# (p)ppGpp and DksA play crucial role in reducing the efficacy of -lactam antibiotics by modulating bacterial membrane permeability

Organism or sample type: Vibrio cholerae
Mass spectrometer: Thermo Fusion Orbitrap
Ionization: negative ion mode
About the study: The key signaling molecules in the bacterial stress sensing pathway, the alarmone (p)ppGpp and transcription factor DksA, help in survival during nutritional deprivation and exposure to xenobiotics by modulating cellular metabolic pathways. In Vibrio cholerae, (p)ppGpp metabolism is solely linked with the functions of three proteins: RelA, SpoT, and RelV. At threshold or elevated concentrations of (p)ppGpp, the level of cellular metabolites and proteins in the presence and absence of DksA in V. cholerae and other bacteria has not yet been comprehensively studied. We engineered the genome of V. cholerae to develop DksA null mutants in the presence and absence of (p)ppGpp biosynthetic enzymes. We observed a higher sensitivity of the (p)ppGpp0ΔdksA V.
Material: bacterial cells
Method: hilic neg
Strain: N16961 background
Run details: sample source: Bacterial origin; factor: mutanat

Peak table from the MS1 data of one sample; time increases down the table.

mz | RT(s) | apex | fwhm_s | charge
148.0628 | 143 | 6.6e3 | 12 | -
318.8732 | 145 | 4.8e4 | 27 | -
243.0278 | 145 | 3.3e4 | 9 | -
220.9803 | 145 | 2.8e4 | 7 | -
229.0121 | 145 | 2.7e4 | 7 | -
254.9353 | 145 | 2.2e4 | 7 | -
233.0084 | 145 | 1.9e4 | 25 | -
234.9759 | 145 | 1.5e4 | 35 | -
232.9755 | 145 | 1.4e4 | 35 | -
306.8934 | 145 | 1.3e4 | 25 | -
148.0613 | 145 | 9.0e3 | 23 | -
244.9406 | 145 | 8.8e3 | 25 | -
184.0615 | 145 | 7.3e3 | 12 | -
254.9680 | 145 | 5.6e3 | 9 | -
136.0281 | 147 | 3.0e4 | 28 | -
213.8893 | 147 | 2.3e4 | 9 | -
228.9425 | 147 | 2.2e4 | 7 | -
377.0840 | 147 | 2.0e4 | 7 | -
212.9685 | 147 | 1.8e4 | 7 | -
239.9876 | 147 | 1.8e4 | 7 | -
215.8863 | 147 | 1.6e4 | 7 | -
195.0874 | 147 | 1.4e4 | 21 | -
288.9224 | 147 | 1.1e4 | 25 | -
480.1123 | 147 | 1.1e4 | 7 | -
127.0148 | 147 | 1.0e4 | 39 | -
232.1191 | 147 | 1.0e4 | 27 | -
175.0975 | 147 | 8.3e3 | 12 | -
124.0402 | 147 | 7.5e3 | 34 | -
581.8697 | 147 | 7.5e3 | 28 | -
236.9714 | 147 | 6.3e3 | 27 | -
162.0488 | 147 | 5.8e3 | 18 | -
733.7298 | 147 | 5.7e3 | 27 | -
189.0339 | 149 | 3.4e4 | 11 | -
273.0385 | 149 | 1.8e4 | 7 | -
147.0297 | 149 | 1.3e4 | 23 | -
155.0461 | 149 | 9.1e3 | 21 | -
110.0246 | 149 | 7.1e3 | 156 | -
209.8535 | 149 | 5.9e3 | 27 | -
172.9857 | 150 | 5.0e4 | 11 | -
164.9538 | 150 | 4.8e4 | 9 | -
201.0381 | 150 | 4.8e4 | 9 | -
146.9829 | 150 | 4.2e4 | 11 | -
329.1104 | 150 | 3.8e4 | 11 | -
227.1038 | 150 | 2.8e4 | 11 | -
125.0009 | 150 | 2.6e4 | 7 | -
171.0275 | 150 | 2.1e4 | 12 | -
312.8194 | 150 | 1.9e4 | 9 | -
336.9516 | 150 | 1.7e4 | 9 | -
414.1268 | 150 | 1.7e4 | 9 | -
187.0419 | 150 | 1.7e4 | 9 | -
386.7521 | 150 | 1.5e4 | 11 | -
225.0630 | 150 | 1.5e4 | 9 | -
310.8223 | 150 | 1.3e4 | 11 | -
179.0560 | 150 | 1.3e4 | 7 | -
303.0835 | 150 | 1.3e4 | 25 | -
148.9800 | 150 | 1.2e4 | 11 | -
388.7493 | 150 | 7.9e3 | 9 | -
452.0830 | 150 | 7.6e3 | 7 | -
256.8221 | 150 | 5.1e3 | 20 | -
113.0243 | 152 | 4.7e4 | 30 | -
263.0190 | 152 | 4.0e4 | 12 | -
333.0941 | 152 | 2.4e4 | 12 | -
356.1214 | 152 | 1.8e4 | 12 | -
325.0924 | 152 | 1.3e4 | 27 | -
240.0645 | 152 | 1.2e4 | 39 | -
236.8896 | 152 | 1.1e4 | 7 | -
89.0343 | 152 | 1.0e4 | 7 | -
384.7550 | 152 | 9.9e3 | 9 | -
157.9081 | 152 | 7.7e3 | 18 | -
253.8270 | 152 | 5.7e3 | 21 | -
187.0098 | 152 | 5.0e3 | 27 | -
325.0792 | 154 | 3.8e4 | 9 | -
282.0395 | 154 | 1.5e4 | 25 | -
264.0727 | 154 | 1.4e4 | 30 | -
359.7160 | 154 | 1.0e4 | 34 | -
203.0561 | 154 | 9.7e3 | 41 | -
261.8926 | 154 | 7.7e3 | 27 | -
990.1060 | 154 | 6.3e3 | 20 | -
404.9088 | 154 | 6.1e3 | 11 | -
327.9723 | 154 | 4.8e3 | 12 | -
171.9468 | 156 | 3.8e4 | 20 | -
304.8964 | 156 | 3.1e4 | 27 | -
266.9226 | 156 | 2.4e4 | 27 | -
162.0420 | 156 | 2.2e4 | 11 | -
182.9300 | 156 | 1.1e4 | 18 | -
247.0450 | 156 | 8.3e3 | 16 | -
229.0299 | 156 | 8.2e3 | 16 | -
123.9019 | 156 | 7.2e3 | 34 | -
609.9964 | 156 | 6.5e3 | 21 | -
339.7990 | 156 | 6.1e3 | 20 | -
263.8896 | 156 | 5.6e3 | 28 | -
134.8660 | 156 | 5.4e3 | 14 | -
325.9752 | 156 | 5.2e3 | 20 | -
506.6916 | 156 | 5.0e3 | 18 | -
267.0724 | 157 | 4.1e4 | 28 | -
306.0581 | 157 | 3.9e4 | 20 | -
231.0446 | 157 | 3.9e4 | 9 | -
259.8163 | 157 | 2.6e4 | 32 | -
227.0329 | 157 | 2.1e4 | 23 | -
215.1402 | 157 | 1.4e4 | 7 | -
